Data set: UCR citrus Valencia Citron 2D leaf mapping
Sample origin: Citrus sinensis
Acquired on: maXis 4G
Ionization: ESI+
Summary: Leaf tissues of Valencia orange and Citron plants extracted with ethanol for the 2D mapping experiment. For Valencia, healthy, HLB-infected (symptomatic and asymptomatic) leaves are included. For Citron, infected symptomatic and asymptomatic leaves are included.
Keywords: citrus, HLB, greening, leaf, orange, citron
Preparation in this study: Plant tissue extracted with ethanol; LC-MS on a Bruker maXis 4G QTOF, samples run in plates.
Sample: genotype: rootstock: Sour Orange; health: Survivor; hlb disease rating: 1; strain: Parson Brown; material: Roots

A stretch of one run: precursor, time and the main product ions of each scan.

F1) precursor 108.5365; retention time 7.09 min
87.003:27 96.009:100 98.005:34

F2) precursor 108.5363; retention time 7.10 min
96.014:100 97.010:89 97.028:95 98.015:62 99.011:68

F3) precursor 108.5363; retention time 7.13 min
87.003:19 89.505:8 95.010:5 97.515:8 98.513:100 103.995:7 106.539:10

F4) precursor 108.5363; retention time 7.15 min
87.004:100 94.993:49 96.010:80

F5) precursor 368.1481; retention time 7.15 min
232.042:9 233.048:8 264.072:25 268.060:6 295.081:6 296.062:5 296.088:7 297.057:5 310.079:10 312.087:7 320.088:6 322.109:6 323.069:5 336.128:6 338.102:25 339.106:11 366.132:11 368.150:100

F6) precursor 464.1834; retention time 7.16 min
121.106:2 175.037:3 187.045:2 222.093:7 240.096:4 265.082:67 266.090:8 267.091:2 293.047:2 351.831:2 359.112:2 396.872:2 406.128:4 425.112:2 430.669:2 435.418:2 443.486:2 464.184:100

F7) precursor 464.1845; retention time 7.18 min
188.127:8 200.115:28 222.092:11 223.092:9 227.029:9 237.082:10 265.089:62 266.082:13 267.115:11 288.937:10 374.853:11 382.104:9 414.128:19 418.018:9 432.124:10 442.074:10 442.117:13 464.185:100

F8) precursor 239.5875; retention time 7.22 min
140.017:14 170.012:12 172.011:12 176.041:23 179.033:14 181.192:27 187.935:12 192.042:19 198.023:15 200.046:16 209.060:12 217.034:12 223.002:14 228.082:100 228.242:16 229.084:18 236.080:18 237.081:13

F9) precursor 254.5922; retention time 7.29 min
115.952:13 169.067:12 174.040:14 199.042:13 201.982:12 202.027:15 209.055:17 228.099:15 232.058:16 232.076:13 234.937:20 242.070:15 243.082:100 243.271:30 244.103:12 250.944:34 252.013:16 252.086:31

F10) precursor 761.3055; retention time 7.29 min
340.121:3 370.165:22 371.155:3 392.038:2 392.084:3 392.147:100 393.152:18 394.149:3 405.061:2 410.161:4 433.179:2 462.151:3 465.182:3 705.202:2

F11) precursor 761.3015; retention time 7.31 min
133.969:6 254.074:6 272.058:6 272.110:6 284.125:7 340.117:6 370.167:30 371.168:9 392.150:100 393.148:32 394.156:8 518.287:6 572.181:8 604.269:6 616.747:6 644.183:8 647.142:6 742.288:10

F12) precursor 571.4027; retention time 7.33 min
131.090:21 147.118:19 159.116:21 161.131:16 169.103:14 185.135:16 215.185:22 229.089:15 240.137:14 243.171:14 256.067:19 269.122:14 284.056:15 295.247:18 451.315:32 469.333:27 553.385:26 571.407:100

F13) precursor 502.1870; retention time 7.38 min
189.055:9 203.030:10 215.068:6 229.082:5 242.282:6 243.048:6 258.075:59 259.079:8 286.072:78 287.078:9 288.084:6 313.287:5 351.067:5 381.285:7 445.233:5 455.497:4 485.189:5 502.189:100

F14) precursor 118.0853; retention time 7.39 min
103.017:10 118.085:100

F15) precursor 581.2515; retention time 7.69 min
119.091:9 265.088:15 271.145:8 284.058:14 319.065:10 324.087:9 340.121:94 341.069:9 341.126:12 352.123:9 392.767:8 443.155:8 450.318:8 479.185:29 480.188:18 521.605:9 560.793:8 581.246:100

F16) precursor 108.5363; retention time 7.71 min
86.929:32 87.005:42 96.011:100 100.134:14

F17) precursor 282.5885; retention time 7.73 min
150.035:7 165.067:17 168.044:11 168.062:11 177.051:10 182.072:8 189.051:8 210.063:8 220.043:8 225.096:14 234.972:9 242.281:7 262.079:43 267.084:12 271.082:99 272.086:7 275.063:10 280.087:100

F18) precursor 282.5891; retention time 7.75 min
168.047:2 177.050:3 182.070:3 186.055:5 189.054:3 193.061:2 210.064:3 211.068:2 221.064:2 225.088:2 262.078:16 263.080:2 269.039:3 271.081:100 272.084:8 273.069:3 280.087:28

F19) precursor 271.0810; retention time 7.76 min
137.025:4 153.069:5 165.064:6 180.107:3 181.073:4 182.073:6 186.036:3 191.042:4 195.081:4 196.084:4 210.065:15 228.040:4 259.064:3 261.058:4 262.078:29 262.320:4 263.065:3 271.081:100

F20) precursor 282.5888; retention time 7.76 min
168.046:3 177.054:3 182.072:3 189.058:2 210.067:5 225.090:4 243.106:3 262.077:16 263.079:3 271.081:100 272.091:9 280.085:31

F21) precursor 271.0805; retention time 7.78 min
152.059:3 155.085:4 168.048:2 181.068:3 182.073:3 183.080:5 186.057:4 210.070:4 211.071:3 225.089:4 248.050:2 252.058:4 256.047:3 262.075:22 262.289:4 264.076:3 265.957:3 271.081:100

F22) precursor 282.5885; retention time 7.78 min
155.084:3 168.048:2 177.050:5 186.055:3 189.057:3 210.069:4 225.094:4 262.076:22 265.061:2 271.080:100 272.083:7 280.087:35 281.086:2

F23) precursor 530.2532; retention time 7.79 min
131.049:14 189.055:100 190.057:8 203.070:33 204.075:4 217.087:6 229.085:10 255.100:17 269.116:4 283.134:25 309.147:4 363.086:10 377.102:9 485.195:99 486.196:27 487.201:4 504.163:4 530.254:9

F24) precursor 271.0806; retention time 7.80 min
134.029:5 169.059:4 186.054:4 189.055:4 191.074:4 196.053:4 210.066:11 211.079:7 227.045:6 243.048:4 259.117:4 262.082:17 262.314:4 263.078:5 264.284:6 265.758:4 266.081:4 271.080:100

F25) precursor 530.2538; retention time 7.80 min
131.049:10 189.055:100 190.058:10 203.071:32 215.072:6 217.086:6 229.084:8 255.100:11 269.118:5 283.135:25 284.134:4 295.131:4 363.093:6 377.104:9 485.197:91 486.199:27 487.200:6 530.255:9

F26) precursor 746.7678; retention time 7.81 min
262.076:34 271.080:34 272.086:6 280.085:33 281.090:3 289.088:7 383.124:23 384.125:7 392.128:23 393.125:4 504.096:3 504.172:100 504.671:50 505.172:20 505.677:7 507.175:7 513.177:5 746.769:48

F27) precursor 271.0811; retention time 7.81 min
136.935:7 155.085:18 159.039:9 166.075:8 168.045:10 177.005:5 189.049:8 191.070:10 208.050:5 228.970:7 248.036:6 250.141:6 252.059:6 258.054:5 261.751:7 262.070:10 262.086:15 271.082:100

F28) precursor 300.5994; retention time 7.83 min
131.046:5 159.038:7 167.084:5 175.033:5 181.062:7 189.053:6 210.068:6 219.035:5 252.095:5 259.073:5 262.079:23 271.080:33 280.051:7 280.088:32 289.043:5 289.091:100 290.099:6 299.057:8

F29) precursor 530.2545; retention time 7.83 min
131.048:7 159.044:7 189.054:100 203.072:20 229.082:11 255.108:8 258.074:15 269.112:12 283.134:28 286.069:22 295.127:8 309.152:9 377.101:13 485.196:99 486.167:8 486.201:22 528.167:20 530.259:9

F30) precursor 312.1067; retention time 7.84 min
175.042:31 190.968:36 199.967:35 205.919:33 212.097:34 229.055:41 229.086:46 237.154:32 270.074:34 270.282:38 271.085:100 279.067:58 280.078:82 280.119:32 288.074:53 289.096:58 300.028:78 300.126:31
